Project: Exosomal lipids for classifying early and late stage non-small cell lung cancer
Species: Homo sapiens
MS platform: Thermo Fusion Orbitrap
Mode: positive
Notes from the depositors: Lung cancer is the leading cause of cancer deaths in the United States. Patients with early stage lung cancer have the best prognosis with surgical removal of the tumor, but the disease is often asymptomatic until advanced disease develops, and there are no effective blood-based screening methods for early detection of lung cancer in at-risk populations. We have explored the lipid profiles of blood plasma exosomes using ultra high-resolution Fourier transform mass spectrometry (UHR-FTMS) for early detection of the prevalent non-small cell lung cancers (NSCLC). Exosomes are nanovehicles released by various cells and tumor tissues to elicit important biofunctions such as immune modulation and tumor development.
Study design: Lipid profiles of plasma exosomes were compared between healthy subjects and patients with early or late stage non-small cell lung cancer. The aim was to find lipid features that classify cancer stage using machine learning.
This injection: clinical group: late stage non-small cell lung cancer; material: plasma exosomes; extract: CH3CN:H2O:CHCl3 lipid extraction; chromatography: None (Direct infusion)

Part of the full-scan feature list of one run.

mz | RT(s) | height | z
806.508 | 411 | 1.4e5 | -
504.280 | 411 | 1.0e5 | -
497.343 | 411 | 9.9e4 | -
766.580 | 416 | 2.6e5 | -
850.786 | 432 | 4.9e5 | -
904.832 | 432 | 1.7e5 | -
948.720 | 432 | 1.3e5 | -
333.204 | 432 | 1.3e5 | -
200.201 | 432 | 1.2e5 | -
851.710 | 432 | 1.0e5 | -
902.817 | 437 | 5.1e5 | -
881.757 | 437 | 3.1e5 | -
812.616 | 437 | 3.0e5 | -
737.546 | 443 | 1.5e5 | -
567.364 | 443 | 1.4e5 | -
640.603 | 443 | 1.3e5 | -
960.757 | 443 | 1.1e5 | -
768.537 | 443 | 1.1e5 | -
647.459 | 448 | 2.7e5 | -
834.601 | 448 | 1.4e5 | -
743.433 | 448 | 1.3e5 | -
376.319 | 448 | 1.0e5 | -
687.442 | 454 | 1.3e5 | -
850.786 | 459 | 5.4e5 | -
812.616 | 459 | 3.0e5 | -
835.757 | 459 | 1.2e5 | -
533.457 | 464 | 1.9e5 | -
752.565 | 464 | 1.1e5 | -
392.313 | 464 | 1.1e5 | -
766.581 | 470 | 2.6e5 | -
580.494 | 470 | 1.4e5 | -
492.377 | 470 | 1.2e5 | -
491.410 | 470 | 1.2e5 | -
258.206 | 470 | 1.1e5 | -
235.206 | 470 | 1.1e5 | -
683.657 | 470 | 1.1e5 | -
469.329 | 470 | 1.0e5 | -
670.468 | 475 | 1.1e5 | -
684.203 | 475 | 1.1e5 | -
583.377 | 481 | 1.4e5 | -
745.643 | 481 | 1.3e5 | -
372.105 | 481 | 1.2e5 | -
257.247 | 481 | 1.0e5 | -
902.817 | 486 | 4.7e5 | -
1055.900 | 486 | 2.0e5 | 1
188.128 | 486 | 1.2e5 | -
474.402 | 491 | 1.7e5 | -
293.209 | 491 | 1.6e5 | -
223.133 | 491 | 1.3e5 | -
362.303 | 491 | 1.3e5 | -
230.175 | 491 | 1.0e5 | -
362.926 | 497 | 1.7e5 | -
239.091 | 497 | 1.5e5 | -
314.342 | 497 | 1.2e5 | -
651.434 | 497 | 1.2e5 | -
261.131 | 497 | 1.2e5 | -
225.148 | 497 | 1.2e5 | -
158.190 | 497 | 1.2e5 | -
522.597 | 497 | 1.0e5 | -
531.468 | 502 | 1.7e5 | -
948.720 | 502 | 1.4e5 | -
844.739 | 502 | 1.2e5 | -
786.601 | 507 | 2.5e6 | -
766.580 | 507 | 2.4e5 | -
446.254 | 507 | 1.4e5 | -
607.549 | 507 | 1.4e5 | -
432.368 | 507 | 1.2e5 | -
332.207 | 507 | 1.2e5 | -
653.422 | 507 | 1.2e5 | -
434.285 | 507 | 1.1e5 | -
362.759 | 513 | 1.3e5 | -
604.370 | 518 | 1.5e5 | -
673.589 | 524 | 1.2e5 | -
684.203 | 529 | 1.3e5 | -
855.741 | 534 | 1.5e5 | -
235.206 | 534 | 1.2e5 | -
714.536 | 534 | 1.1e5 | -
689.694 | 534 | 1.1e5 | -
399.246 | 540 | 1.3e5 | -
608.473 | 545 | 1.3e5 | -
683.657 | 545 | 1.3e5 | -
413.266 | 545 | 1.2e5 | -
766.580 | 550 | 2.3e5 | -
393.755 | 550 | 1.4e5 | -
646.365 | 550 | 1.3e5 | -
314.342 | 550 | 1.3e5 | -
890.715 | 550 | 1.1e5 | -
1128.315 | 550 | 1.1e5 | -
503.325 | 556 | 4.9e5 | -
377.233 | 556 | 1.1e5 | -
1204.329 | 561 | 1.7e5 | -
220.146 | 561 | 1.3e5 | -
948.720 | 561 | 1.3e5 | -
558.312 | 561 | 1.3e5 | -
704.629 | 561 | 1.2e5 | -
670.468 | 561 | 1.2e5 | -
522.355 | 567 | 1.3e5 | -
812.616 | 577 | 3.2e5 | -
332.207 | 577 | 1.2e5 | -
702.863 | 583 | 1.6e5 | -
227.164 | 583 | 1.3e5 | -
446.120 | 583 | 1.1e5 | -
697.441 | 588 | 1.0e5 | -
835.758 | 599 | 1.1e5 | -
1204.392 | 604 | 2.1e5 | -
634.876 | 610 | 1.8e5 | -
